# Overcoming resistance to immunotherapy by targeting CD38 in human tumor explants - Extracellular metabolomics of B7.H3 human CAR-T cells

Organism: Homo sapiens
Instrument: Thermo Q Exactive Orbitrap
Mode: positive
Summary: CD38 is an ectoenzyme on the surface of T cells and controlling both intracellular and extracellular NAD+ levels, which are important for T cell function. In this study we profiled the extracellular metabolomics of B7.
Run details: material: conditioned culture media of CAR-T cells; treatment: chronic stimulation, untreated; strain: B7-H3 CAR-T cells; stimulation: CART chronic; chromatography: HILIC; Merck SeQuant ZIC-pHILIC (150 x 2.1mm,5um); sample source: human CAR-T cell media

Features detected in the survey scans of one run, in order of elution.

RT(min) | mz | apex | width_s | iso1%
6.29 | 133.037 | 8.8e5 | 20 | -
6.29 | 160.076 | 7.3e5 | 16 | -
6.29 | 140.045 | 6.5e5 | 21 | -
6.31 | 83.060 | 3.9e6 | 52 | -
6.31 | 282.120 | 2.9e6 | 17 | 31
6.31 | 109.063 | 2.6e6 | 13 | -
6.31 | 87.026 | 2.1e6 | 20 | -
6.31 | 249.061 | 1.3e6 | 17 | -
6.31 | 143.073 | 1.2e6 | 18 | 17
6.31 | 194.023 | 7.2e5 | 21 | -
6.31 | 152.065 | 5.5e5 | 23 | -
6.31 | 153.114 | 3.8e5 | 18 | -
6.33 | 132.081 | 3.5e6 | 18 | -
6.33 | 208.118 | 2.1e6 | 22 | -
6.33 | 106.049 | 1.3e6 | 21 | -
6.33 | 188.062 | 1.3e6 | 18 | -
6.33 | 133.026 | 8.8e5 | 8 | -
6.33 | 117.057 | 7.6e5 | 9 | -
6.33 | 205.084 | 4.6e5 | 10 | -
6.35 | 160.108 | 8.5e5 | 14 | -
6.35 | 85.029 | 5.7e5 | 21 | -
6.35 | 107.066 | 5.7e5 | 18 | -
6.35 | 115.021 | 5.5e5 | 17 | -
6.35 | 185.065 | 5.3e5 | 14 | -
6.35 | 237.196 | 4.2e5 | 41 | -
6.35 | 75.026 | 3.9e5 | 18 | -
6.35 | 188.002 | 3.6e5 | 17 | -
6.37 | 118.123 | 3.4e6 | 5 | -
6.37 | 105.056 | 1.4e6 | 22 | -
6.37 | 218.121 | 7.3e5 | 26 | -
6.37 | 150.068 | 6.8e5 | 17 | -
6.37 | 241.082 | 6.4e5 | 30 | -
6.37 | 183.077 | 5.4e5 | 50 | -
6.37 | 196.097 | 4.7e5 | 22 | -
6.37 | 155.075 | 4.7e5 | 21 | -
6.37 | 157.072 | 4.2e5 | 22 | -
6.39 | 90.055 | 3.1e6 | 10 | -
6.39 | 158.068 | 2.3e6 | 20 | -
6.39 | 142.098 | 2.2e6 | 23 | -
6.39 | 184.108 | 2.1e6 | 37 | 13
6.39 | 138.055 | 2.1e6 | 20 | 10
6.39 | 155.069 | 2.1e6 | 20 | -
6.39 | 213.087 | 1.3e6 | 31 | -
6.39 | 105.037 | 1.1e6 | 21 | -
6.39 | 130.065 | 1.1e6 | 22 | -
6.39 | 134.032 | 9.7e5 | 17 | -
6.39 | 150.109 | 7.0e5 | 10 | -
6.39 | 177.102 | 7.0e5 | 13 | -
6.39 | 205.082 | 6.9e5 | 18 | -
6.39 | 100.051 | 6.3e5 | 11 | -
6.39 | 157.097 | 6.2e5 | 39 | -
6.39 | 213.124 | 5.6e5 | 21 | -
6.39 | 172.080 | 5.0e5 | 17 | -
6.39 | 388.190 | 4.4e5 | 15 | -
6.39 | 290.124 | 3.8e5 | 58 | -
6.41 | 150.054 | 2.7e6 | 18 | -
6.41 | 221.092 | 1.3e6 | 49 | -
6.41 | 203.082 | 7.4e5 | 48 | -
6.41 | 203.139 | 5.2e5 | 17 | -
6.43 | 253.080 | 7.3e5 | 25 | 23
6.43 | 150.046 | 6.3e5 | 15 | -
6.45 | 168.150 | 1.9e6 | 21 | -
6.45 | 133.039 | 4.2e5 | 13 | -
6.47 | 104.071 | 2.4e6 | 30 | -
6.49 | 167.082 | 3.1e6 | 30 | -
6.49 | 90.091 | 1.9e6 | 6 | -
6.49 | 273.108 | 6.6e5 | 17 | -
6.49 | 323.183 | 5.6e5 | 18 | -
6.49 | 217.118 | 5.5e5 | 14 | -
6.51 | 221.113 | 9.7e5 | 18 | 22
6.51 | 275.091 | 7.8e5 | 9 | -
6.51 | 222.097 | 7.5e5 | 32 | -
6.51 | 187.072 | 6.8e5 | 41 | -
6.51 | 103.058 | 4.6e5 | 24 | -
6.51 | 199.064 | 4.0e5 | 11 | -
6.51 | 267.078 | 3.9e5 | 14 | -
6.52 | 130.050 | 2.1e6 | 16 | -
6.52 | 238.109 | 1.6e6 | 14 | -
6.52 | 253.109 | 8.5e5 | 9 | -
6.52 | 263.124 | 7.6e5 | 24 | -
6.52 | 270.136 | 7.2e5 | 11 | -
6.52 | 282.049 | 5.9e5 | 14 | -
6.52 | 374.109 | 5.1e5 | 11 | -
6.52 | 113.048 | 5.0e5 | 17 | -
6.52 | 237.113 | 4.0e5 | 11 | -
6.52 | 374.137 | 3.8e5 | 14 | -
6.54 | 90.091 | 2.0e6 | 7 | -
6.54 | 204.087 | 1.6e6 | 32 | -
6.54 | 132.012 | 1.1e6 | 38 | -
6.54 | 186.076 | 8.5e5 | 36 | -
6.54 | 174.113 | 4.5e5 | 24 | -
6.54 | 176.057 | 3.9e5 | 18 | -
6.54 | 130.061 | 3.6e5 | 16 | -
6.56 | 266.075 | 3.8e6 | 14 | -
6.56 | 178.123 | 9.1e5 | 22 | -
6.58 | 232.082 | 1.5e6 | 21 | 11
6.58 | 72.045 | 4.3e5 | 25 | -
6.60 | 159.077 | 2.9e6 | 15 | 8
6.60 | 230.102 | 5.7e5 | 23 | -
6.60 | 307.076 | 5.1e5 | 20 | -
